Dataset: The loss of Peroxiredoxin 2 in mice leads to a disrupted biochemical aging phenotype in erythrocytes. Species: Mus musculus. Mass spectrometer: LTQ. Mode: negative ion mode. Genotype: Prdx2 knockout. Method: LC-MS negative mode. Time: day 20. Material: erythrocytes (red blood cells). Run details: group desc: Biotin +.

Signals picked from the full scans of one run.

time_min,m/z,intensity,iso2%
5.35,352.3,4.9e4,-
5.35,481.2,3.5e4,-
5.35,273.0,3.1e4,-
5.35,353.9,2.4e4,-
5.35,497.2,2.0e4,-
5.36,338.4,3.0e4,-
5.36,455.2,2.9e4,-
5.36,653.4,1.9e4,20
5.37,301.3,2.6e5,-
5.37,277.2,2.0e5,-
5.37,248.3,2.7e4,-
5.37,325.2,2.6e5,-
5.37,386.7,8.2e4,-
5.38,568.2,2.4e4,27
5.38,354.8,2.0e4,-
5.39,544.2,7.8e4,12
5.39,324.5,2.5e4,-
5.39,243.3,2.6e4,-
5.40,253.3,5.3e5,-
5.40,489.4,1.9e4,-
5.40,305.3,1.2e5,9
5.40,270.4,5.1e4,-
5.40,271.4,3.7e4,-
5.41,302.5,7.0e4,-
5.41,366.8,6.9e4,-
5.41,437.3,2.2e4,-
5.41,653.4,1.7e4,-
5.42,241.3,7.8e5,-
5.42,327.3,9.7e4,-
5.42,599.2,2.5e4,-
5.42,601.2,2.3e4,-
5.42,513.3,1.7e4,-
5.42,481.3,4.0e5,11
5.42,343.2,4.9e4,-
5.42,349.2,4.2e4,-
5.42,373.0,2.0e4,-
5.42,636.6,1.9e4,-
5.42,374.4,1.9e4,-
5.43,303.3,8.9e5,-
5.43,279.3,6.8e5,-
